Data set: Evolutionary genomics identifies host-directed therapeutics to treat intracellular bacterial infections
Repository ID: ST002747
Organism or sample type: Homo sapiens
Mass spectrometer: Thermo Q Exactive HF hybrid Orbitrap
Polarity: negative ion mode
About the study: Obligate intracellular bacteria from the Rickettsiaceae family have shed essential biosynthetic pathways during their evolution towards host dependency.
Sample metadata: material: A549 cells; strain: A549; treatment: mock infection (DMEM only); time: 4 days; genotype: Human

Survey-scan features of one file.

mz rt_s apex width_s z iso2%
657.387 449 4.3e5 7 - -
759.369 449 4.0e5 5 - -
308.916 449 4.0e5 6 - -
894.842 449 3.8e5 7 - -
96.234 449 3.5e5 9 - -
623.394 449 2.8e5 10 2 -
65.434 449 2.5e5 10 - -
96.236 449 2.3e5 17 - -
444.892 449 1.8e5 5 - -
691.881 449 1.7e5 10 - -
72.988 449 1.5e5 8 - -
147.225 449 1.3e5 4 - -
793.362 450 2.9e5 5 - -
84.009 450 1.5e5 3 - -
180.927 451 6.6e5 5 - -
249.030 451 6.3e5 9 - -
181.016 451 5.0e5 8 - -
316.841 451 4.5e5 5 - -
317.047 451 3.9e5 11 - -
691.382 451 3.9e5 7 - -
590.903 451 3.8e5 9 - -
385.070 451 2.2e5 12 - -
65.435 451 1.6e5 13 - -
726.878 451 1.4e5 6 - -
384.795 452 2.7e5 16 - -
180.928 453 7.1e5 12 - -
725.375 453 3.1e5 8 2 -
113.325 453 2.9e5 6 - -
302.697 453 2.2e5 6 - -
385.079 453 2.2e5 5 - -
861.350 453 2.2e5 12 - -
453.105 453 1.6e5 3 - -
114.011 453 1.2e5 11 - -
690.880 453 1.4e6 17 - -
793.864 453 2.9e5 10 - -
520.887 455 1.6e5 11 - -
112.992 456 1.1e6 28 - -
248.885 456 3.7e5 5 - -
827.355 457 2.1e5 5 - -
222.098 457 7.1e5 4 - -
384.906 457 1.4e5 5 - -
759.869 457 1.3e5 2 - -
134.047 459 1.1e5 9 - -
268.104 459 3.6e5 4 - -
93.008 459 1.0e5 4 - -
113.006 461 1.3e6 2 - -
316.041 462 1.1e5 3 - -
113.325 463 3.1e5 8 - -
554.904 463 1.1e5 6 - -
128.959 464 1.0e5 7 - -
691.881 465 1.8e5 6 - -
317.045 465 1.8e5 4 - -
385.068 465 1.2e5 2 - -
895.343 465 1.2e5 5 - -
726.878 465 1.1e5 5 - -
68.996 466 2.9e5 9 - -
249.032 467 6.0e5 4 - -
248.885 467 4.9e5 3 - -
317.050 467 3.9e5 4 - -
316.840 467 3.3e5 4 - -
385.073 467 1.9e5 4 - -
827.356 467 1.5e5 4 - -
130.229 467 1.1e5 5 - -
180.982 467 2.7e5 5 - -
316.970 467 2.2e5 5 - -
248.054 467 2.0e5 4 - -
658.890 467 1.6e5 4 - -
316.041 467 1.5e5 3 - -
264.010 467 1.5e5 11 - -
255.096 467 1.1e5 8 - -
180.931 468 2.8e5 2 - -
316.849 468 2.1e5 4 - -
520.887 468 1.3e5 5 - -
248.893 468 2.5e5 4 - -
346.102 469 3.3e5 5 - -
895.343 469 1.3e5 4 - -
180.928 470 5.3e5 4 - -
278.115 470 4.7e5 5 - -
316.844 470 4.1e5 5 - -
248.945 470 3.4e5 11 - -
68.996 470 2.8e5 7 - -
113.324 470 2.7e5 2 - -
180.964 470 2.6e5 16 - -
196.023 470 2.4e5 12 - -
384.798 470 1.8e5 5 - -
452.747 470 1.3e5 2 - -
327.970 470 1.0e5 7 - -
228.080 470 1.4e5 5 - -
201.054 470 1.4e5 8 - -
113.233 470 1.3e5 14 - -
62.242 470 3.9e5 21 - -
112.648 470 3.5e5 4 - -
113.325 470 3.2e5 4 - -
385.070 470 1.8e5 4 - -
100.933 470 1.3e5 11 - -
331.998 470 1.1e5 6 - -
240.929 470 1.0e5 3 - -
249.036 471 4.0e5 4 - -
181.020 471 3.3e5 5 - -
317.056 471 2.2e5 5 - -
